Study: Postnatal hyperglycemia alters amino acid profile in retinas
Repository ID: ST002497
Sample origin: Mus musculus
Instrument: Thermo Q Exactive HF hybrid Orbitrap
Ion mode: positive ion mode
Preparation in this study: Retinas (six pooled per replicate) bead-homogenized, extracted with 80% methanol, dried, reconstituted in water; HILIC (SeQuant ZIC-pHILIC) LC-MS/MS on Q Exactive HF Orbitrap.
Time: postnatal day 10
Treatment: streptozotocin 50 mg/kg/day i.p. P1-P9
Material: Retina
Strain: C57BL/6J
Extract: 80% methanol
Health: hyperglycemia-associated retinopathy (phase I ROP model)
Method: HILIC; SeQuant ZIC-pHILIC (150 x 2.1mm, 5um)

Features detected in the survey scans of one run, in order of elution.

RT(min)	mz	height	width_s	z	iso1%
13.01	353.9205	4.4e4	20	-	-
13.01	358.8758	4.0e4	18	-	-
13.03	256.9275	1.3e5	23	-	-
13.03	132.0493	5.7e4	5	-	-
13.08	152.0706	4.7e4	13	-	-
13.08	171.0053	4.5e4	12	-	-
13.10	198.0760	1.3e5	54	-	-
13.10	278.9095	7.4e4	20	-	-
13.12	279.6858	1.0e5	23	2	37
13.15	233.1131	4.0e5	11	1	7
13.15	176.9615	2.1e5	38	-	-
13.15	239.1387	1.3e5	745	-	-
13.15	758.7723	1.2e5	26	-	-
13.15	283.0187	6.0e4	27	-	-
13.15	759.3731	5.7e4	36	-	-
13.15	240.9247	5.5e4	22	-	-
13.17	261.0368	1.1e5	15	-	-
13.17	273.0367	8.9e4	18	-	-
13.17	758.5724	6.2e4	23	-	-
13.17	329.1565	4.9e4	15	-	-
13.17	151.0753	4.4e4	30	-	-
13.17	380.1121	4.0e4	13	-	-
13.19	572.2706	6.2e4	18	-	-
13.19	469.0497	4.9e4	14	-	-
13.21	389.1318	9.8e4	15	1	15
13.21	313.0291	5.9e4	14	-	-
13.21	219.0051	5.1e4	15	-	-
13.21	237.0156	4.9e4	15	-	-
13.21	310.1129	3.9e4	16	-	-
13.24	212.1493	5.1e4	16	-	-
13.24	184.1173	4.6e4	9	-	-
13.28	314.1231	2.1e5	15	1	12
13.28	508.0032	2.1e5	21	1	13
13.28	758.9734	1.0e5	33	-	-
13.28	218.1247	5.3e4	16	-	-
13.28	527.1582	5.1e4	21	-	-
13.28	101.1079	4.6e4	21	-	-
13.28	285.1207	4.4e4	28	-	-
13.30	948.4650	3.8e5	29	1	9
13.30	948.2148	3.8e5	27	2	83
13.30	205.0818	2.2e5	14	1	7
13.30	947.9642	2.0e5	25	1	83
13.30	777.8848	1.6e5	23	1	13
13.30	303.0473	1.6e5	15	1	9
13.30	262.0504	1.5e5	43	-	-
13.30	343.0399	6.6e4	13	-	-
13.30	321.0578	6.4e4	14	-	-
13.30	168.1018	4.5e4	31	-	-
13.33	522.2031	1.3e5	21	1	20
13.33	759.1733	8.7e4	29	-	-
13.33	778.3862	7.0e4	24	-	-
13.35	276.1551	3.7e5	17	1	11
13.35	777.6337	1.1e5	18	2	124
13.35	316.0788	7.1e4	13	-	-
13.37	198.0273	6.8e4	11	-	-
13.37	184.0273	5.8e4	18	-	-
13.37	406.0127	4.9e4	17	-	-
13.43	190.1185	6.1e4	15	-	-
13.45	589.0447	2.0e5	17	1	17
13.45	233.1493	1.3e5	13	1	13
13.45	665.0396	6.6e4	17	-	-
13.45	212.1508	5.5e4	24	-	-
13.45	182.0812	4.9e4	71	-	-
13.45	426.9913	4.6e4	17	-	-
13.47	359.0846	1.2e5	14	-	-
13.47	706.0836	1.1e5	39	-	-
13.47	562.1551	8.9e4	15	1	19
13.47	219.1337	8.4e4	11	-	-
13.47	105.0428	7.4e4	31	-	-
13.47	180.0445	7.3e4	15	-	-
13.47	991.2312	4.5e4	20	-	-
13.47	267.0642	4.4e4	12	-	-
13.47	278.0213	4.4e4	11	-	-
13.49	304.1613	1.6e5	14	1	10
13.49	383.1157	1.4e5	17	1	13
13.49	572.7676	1.1e5	15	-	-
13.49	572.5167	1.1e5	11	2	55
13.49	366.0962	1.0e5	11	-	-
13.49	706.3696	9.3e4	42	-	-
13.49	484.1166	6.8e4	15	-	-
13.49	706.5130	6.3e4	40	-	-
13.49	134.0271	5.6e4	12	-	-
13.49	763.0192	4.7e4	16	-	-
13.51	617.9489	2.2e5	40	-	-
13.51	618.0740	2.0e5	42	-	-
13.51	617.8236	1.5e5	39	2	72
13.51	319.1133	1.0e5	13	1	12
13.51	245.0564	1.0e5	15	-	-
13.51	705.9405	9.3e4	40	-	-
13.51	88.0222	7.6e4	12	-	-
13.51	262.1394	6.0e4	12	-	-
13.51	212.0384	5.6e4	7	-	-
13.51	341.0954	4.8e4	11	-	-
13.53	406.1649	9.9e4	12	1	16
13.53	705.7968	4.1e4	44	-	-
13.56	291.1189	3.5e5	12	1	10
13.63	386.0470	4.3e5	13	1	8
13.63	152.0567	3.5e5	15	1	4
13.63	706.2263	9.6e4	30	-	-
13.63	727.1238	4.9e4	8	-	-
13.63	538.0836	4.4e4	12	-	-
13.63	442.0426	4.0e4	14	-	-
13.65	334.1242	3.6e5	12	1	11
13.65	587.6190	6.5e4	18	3	92
13.67	313.1114	4.5e4	14	-	-
13.72	212.0386	5.3e4	25	-	-
13.74	372.5446	1.6e5	14	2	25
13.74	290.1455	5.1e4	15	-	-
13.77	278.0633	2.7e5	17	-	-
13.77	261.0368	2.3e5	18	1	8
13.77	283.0186	1.7e5	16	1	8
13.77	744.0833	9.8e4	15	1	25
13.79	337.1714	1.5e5	17	1	17
13.79	225.0156	1.2e5	14	-	-
13.81	127.0392	6.6e4	14	-	-
13.84	241.0817	6.4e4	13	-	-
13.84	269.0767	5.4e4	13	-	-
13.84	88.0399	4.9e4	17	-	-
13.84	647.1451	4.2e4	8	-	-
13.86	84.0450	4.8e5	14	1	4
13.86	287.0870	2.9e5	13	1	11
13.86	408.1611	2.8e5	15	1	17
13.86	618.1994	1.3e5	39	-	-
13.86	322.1242	1.2e5	11	1	15
13.86	243.0262	1.2e5	16	-	-
13.86	102.0555	1.1e5	15	-	-
13.86	609.1890	1.0e5	10	1	27
13.86	260.0763	8.9e4	14	-	-
13.86	618.4502	7.2e4	36	-	-
13.86	375.1145	6.9e4	16	-	-
13.86	603.1761	6.4e4	10	-	-
13.86	447.0385	6.3e4	19	-	-
13.86	626.2156	6.1e4	10	-	-
13.86	214.0707	5.8e4	11	-	-
13.86	158.0447	5.7e4	11	-	-
13.86	488.1642	5.6e4	17	-	-
13.86	446.1169	5.5e4	14	-	-
13.86	212.1501	5.4e4	22	-	-
13.86	171.0764	5.4e4	15	-	-
13.86	295.1496	5.1e4	18	-	-
13.86	304.0248	4.6e4	14	-	-
13.86	823.7638	4.1e4	12	-	-
13.86	233.9146	4.0e4	37	-	-
13.88	343.0536	2.4e5	17	1	11
13.88	352.1169	1.3e5	15	1	12
13.88	306.0956	1.0e5	13	-	-
13.88	278.1003	9.3e4	14	-	-
13.88	309.1652	8.7e4	14	-	-
13.88	475.2034	7.5e4	15	1	24
13.88	349.0614	7.1e4	15	-	-
13.88	617.6983	6.9e4	40	-	-
13.88	320.1083	5.9e4	17	-	-
13.88	245.0765	5.0e4	13	-	-
13.88	488.1907	4.1e4	14	-	-
13.88	321.0665	4.0e4	14	-	-
13.91	538.1680	1.2e5	18	1	21
13.91	677.7828	5.0e4	5	-	-
13.91	453.0841	4.5e4	14	-	-
13.91	260.0527	4.2e4	15	-	-
13.91	471.0849	4.0e4	14	-	-
13.93	431.1022	2.6e5	15	1	10
13.93	263.0872	2.3e5	19	-	-
13.93	404.0253	1.6e5	16	1	12
13.93	277.1879	1.2e5	8	-	-
13.95	449.0770	3.2e5	15	1	14
13.95	187.0001	7.3e4	19	-	-
13.97	234.0768	2.0e5	72	1	8
14.00	334.0351	7.0e4	16	-	-
14.02	347.1670	6.3e4	16	-	-
14.04	243.0738	2.5e5	33	-	-
14.04	684.2557	6.0e4	22	1	32
14.04	689.2111	4.0e4	18	-	-
14.07	291.0819	1.7e5	14	1	12
14.07	462.1943	5.0e4	15	-	-
14.09	142.9480	4.2e5	24	-	-
14.09	104.0878	2.2e5	5	-	-
14.09	313.0638	1.5e5	14	1	10
14.09	537.0990	7.6e4	18	-	-
14.09	336.1398	6.8e4	15	-	-
14.11	104.1261	3.3e5	7	-	-
14.13	114.1281	1.2e5	32	-	-
14.16	249.0714	9.9e4	14	-	-
14.18	290.0979	1.1e5	21	-	-
14.18	262.9065	1.1e5	25	-	-
14.18	74.0855	5.3e4	17	-	-
14.18	330.0727	4.5e4	34	-	-
14.20	192.0499	8.2e4	12	-	-
14.20	240.9246	7.2e4	24	-	-
14.20	205.1180	5.8e4	14	-	-
14.22	710.0787	4.8e5	32	-	-
14.22	621.3193	3.0e5	31	-	-
14.22	828.4242	1.2e5	36	-	-
14.22	220.9251	8.1e4	25	-	-
14.22	319.1608	7.0e4	14	-	-
14.22	679.2113	5.9e4	12	-	-
14.22	300.8914	5.1e4	25	-	-
14.25	709.7923	3.8e5	31	-	-
14.25	261.0367	2.4e5	14	1	8
14.25	621.1942	2.0e5	21	-	-
14.25	164.9298	1.1e5	27	-	-
14.25	198.9432	7.3e4	27	-	-
14.25	265.0557	6.8e4	32	-	-
14.25	97.9919	6.1e4	50	-	-
14.25	112.0873	4.0e4	87	-	-
14.27	104.1646	2.5e5	6	-	-
14.27	709.6488	1.8e5	20	1	29
14.29	827.9224	1.8e5	27	-	-
14.29	710.5076	1.4e5	16	-	-
14.29	260.0196	5.8e4	13	-	-
14.29	218.9839	5.0e4	27	-	-
14.29	164.9203	4.0e4	16	-	-
14.32	238.0376	4.2e5	14	1	8
14.32	710.2217	3.9e5	16	-	-
14.32	621.4449	3.8e5	22	-	-
14.32	128.9535	1.2e5	32	-	-
14.32	355.0184	1.1e5	11	-	-
14.32	262.8971	5.7e4	16	-	-
14.32	592.8089	5.0e4	35	-	-
14.32	594.4355	4.3e4	13	-	-
14.34	303.3323	1.0e5	13	-	-
14.34	104.4015	8.0e4	9	-	-
14.34	104.1320	5.8e4	7	-	-
14.37	103.8158	1.0e5	7	-	-
14.37	243.6450	9.3e4	20	-	-
14.37	593.0596	8.3e4	20	-	-
14.37	679.0661	6.2e4	12	-	-
14.37	678.9237	6.1e4	9	-	-
14.37	621.9462	5.5e4	24	-	-
14.37	677.6381	4.7e4	23	-	-
14.37	594.5604	4.2e4	17	-	-
14.39	104.1453	4.1e5	9	-	-
14.39	710.3653	2.7e5	30	-	-
14.39	621.5701	2.5e5	27	-	-
14.39	303.3278	2.0e5	7	-	-
14.39	828.2572	1.6e5	29	-	-
14.39	484.2765	9.9e4	17	-	-
14.39	168.9896	6.1e4	12	-	-
14.39	677.7826	4.6e4	10	-	-
14.39	259.0921	4.3e4	13	-	-
14.41	621.8197	1.2e5	18	-	-
14.41	461.6173	5.6e4	15	-	-
14.44	277.1027	4.0e5	16	-	-
14.44	706.0833	1.1e5	12	-	-
14.44	621.0683	1.0e5	18	-	-
14.44	104.4012	9.3e4	13	-	-
14.44	148.0966	7.5e4	15	-	-
14.44	419.3154	7.3e4	29	-	-
14.44	353.4283	6.2e4	18	-	-
14.44	279.2501	5.9e4	18	-	-
14.44	904.7740	5.8e4	11	-	-
14.44	258.6623	4.6e4	22	-	-
14.44	226.1910	4.6e4	25	-	-
14.44	320.2428	4.3e4	22	-	-
14.44	679.4960	4.0e4	17	-	-
14.46	709.9352	4.8e5	32	-	-
14.46	88.0763	3.1e5	22	-	-
14.46	248.0763	1.1e5	7	-	-
14.46	637.1370	8.0e4	14	-	-
14.46	993.7082	6.9e4	16	-	-
14.46	993.5060	6.0e4	29	-	-
14.46	353.4231	6.0e4	19	-	-
14.46	214.0992	5.7e4	18	-	-
14.46	755.0918	5.0e4	15	-	-
14.46	148.1138	4.8e4	27	-	-
14.46	994.1088	4.5e4	16	-	-
14.46	339.3449	4.0e4	20	-	-
14.49	262.1395	4.5e5	14	1	13
14.49	710.5086	1.6e5	7	-	-
14.49	86.0971	7.5e4	29	-	-
14.49	100.5292	5.4e4	16	-	-
14.49	226.1933	4.8e4	21	-	-
14.49	713.1219	4.2e4	10	-	-
14.49	309.1653	4.0e4	10	-	-
14.51	308.0807	2.5e5	14	-	-
14.51	103.8139	1.6e5	16	3	27
14.51	590.0899	1.4e5	14	-	-
14.51	628.3141	6.8e4	22	-	-
14.51	461.6231	6.4e4	15	-	-
14.51	186.9362	6.0e4	17	-	-
14.51	182.0841	4.5e4	27	-	-
14.54	290.1456	4.3e5	15	1	11
14.54	303.3293	3.4e5	5	-	-
14.54	621.6958	2.4e5	7	-	-
14.54	104.3995	1.2e5	16	-	-
14.54	103.8159	1.2e5	18	3	35
14.54	827.7567	8.9e4	17	3	230
14.54	657.1491	6.6e4	21	-	-
14.54	594.3110	6.5e4	14	-	-
14.54	210.0971	5.2e4	16	-	-
14.54	157.0769	5.1e4	24	-	-
14.54	133.8410	4.8e4	22	-	-
14.54	484.1167	4.8e4	14	-	-
14.56	711.1273	2.6e5	18	1	31
14.56	249.0714	2.3e5	14	-	-
14.56	828.5908	1.1e5	27	-	-
14.56	245.0767	1.1e5	12	-	-
14.56	657.1236	1.0e5	14	-	-
14.56	257.1526	9.4e4	13	-	-
14.56	502.0023	7.2e4	13	-	-
14.56	993.3060	6.6e4	32	-	-
14.56	271.0533	4.5e4	10	-	-
14.58	733.1088	1.3e5	14	1	31
14.58	97.0767	4.8e4	44	-	-
14.58	161.1283	4.5e4	25	-	-
14.60	276.1551	3.2e5	10	1	17
14.60	723.9316	5.9e4	11	-	-
14.60	904.7835	4.7e4	8	-	-
14.62	462.1944	6.6e4	9	-	-
14.62	106.0500	5.2e4	12	-	-
14.65	556.1375	1.0e5	13	-	-
14.65	222.7984	8.0e4	9	-	-
14.65	904.7643	4.7e4	8	-	-
14.65	126.0772	4.3e4	8	-	-
14.67	104.0859	2.3e5	7	-	-
14.67	127.1060	1.5e5	29	-	-
14.67	388.1095	8.9e4	12	-	-
14.67	278.5723	7.0e4	8	-	-
14.67	76.0764	5.1e4	24	-	-
14.69	118.0865	9.0e4	65	-	-
14.69	466.0138	8.9e4	22	-	-
14.69	164.9204	6.1e4	12	-	-
14.69	174.0873	4.4e4	79	-	-
14.69	355.0568	4.2e4	18	-	-
14.71	445.0355	5.7e4	18	-	-
14.73	109.0763	3.4e5	35	-	-
14.73	284.1967	4.1e4	142	-	-
14.78	338.0303	1.9e5	21	-	-
14.78	360.0121	4.7e4	20	-	-
14.80	152.0565	4.4e4	17	-	-
14.84	248.0214	2.6e5	13	-	-
14.84	104.0492	9.4e4	5	-	-
14.84	367.9708	5.9e4	15	-	-
14.84	482.9650	4.7e4	10	-	-
14.86	133.0277	3.1e5	14	-	-
14.86	252.9767	1.5e5	15	-	-
14.86	137.9831	1.5e5	17	-	-
14.86	363.0152	7.4e4	10	-	-
14.86	478.0095	4.2e4	10	-	-
14.86	310.0085	4.0e4	10	-	-
14.90	104.0886	3.6e5	5	-	-
14.93	257.9321	1.1e5	21	-	-
14.93	183.9649	1.0e5	26	-	-
14.93	264.0710	6.7e4	17	-	-
14.93	89.0716	4.3e4	36	-	-
14.93	382.8370	4.2e4	12	-	-
14.95	262.8875	2.1e5	22	-	-
14.95	176.9614	9.1e4	60	-	-
14.97	142.9385	4.6e5	16	-	-
14.97	265.1115	2.0e5	45	-	-
15.06	210.0608	3.6e5	17	1	6
15.06	341.0032	7.2e4	39	-	-
15.06	334.9653	5.5e4	16	-	-
15.06	238.0918	5.3e4	15	-	-
15.06	362.9850	5.2e4	63	-	-
15.06	198.9434	4.7e4	118	-	-
15.08	104.1269	1.5e5	11	-	-
15.08	104.0885	1.4e5	11	-	-
15.08	286.0530	4.5e4	12	-	-
15.11	230.9900	1.0e5	19	-	-
15.13	206.1518	1.7e5	24	2	23
15.15	236.9980	3.3e5	38	1	6
15.15	258.9800	4.7e4	54	-	-
15.15	483.9920	4.4e4	27	-	-
15.15	297.0566	4.0e4	23	-	-
15.17	606.0850	7.7e4	15	1	19
15.19	188.1155	3.7e5	13	2	13
15.19	260.1967	2.5e5	19	1	12
15.19	375.2237	9.4e4	13	1	18
15.33	464.0817	1.5e5	15	1	15
15.35	406.1456	1.2e5	26	1	19
15.35	134.1177	7.8e4	25	-	-
15.35	157.0801	7.2e4	59	-	-
15.37	257.1527	5.8e4	50	-	-
15.37	306.0930	4.1e4	14	-	-
15.42	742.2028	1.1e5	14	1	27
15.42	328.0750	5.7e4	14	-	-
15.44	371.6044	3.2e5	14	2	25
15.47	234.0770	2.5e5	72	-	-
15.47	165.0880	1.7e5	74	-	-
15.51	387.1398	9.8e4	28	1	16
15.56	330.0729	4.8e4	69	-	-
15.63	424.1021	8.6e4	12	1	14
15.63	105.0428	8.4e4	106	-	-
15.65	90.0920	3.7e5	35	1	3
15.77	306.0754	1.6e5	15	1	9
15.77	262.8972	4.2e4	110	-	-
15.79	338.3413	1.4e5	525	-	-
15.79	328.0574	8.0e4	13	1	13
15.88	301.1522	8.6e4	18	1	12
15.88	328.6953	4.3e4	25	2	30
16.00	177.0869	2.6e5	22	1	5
16.00	250.0378	2.0e5	21	1	7
16.00	175.1856	4.8e4	17	-	-
16.00	272.0197	4.4e4	19	-	-
16.07	130.0864	7.5e4	21	-	-
16.07	203.0966	7.0e4	5	-	-
16.09	598.0685	1.8e5	12	1	17
16.09	603.0240	1.0e5	12	1	14
16.09	523.9983	9.3e4	35	1	9
16.09	203.2018	9.1e4	7	1	10
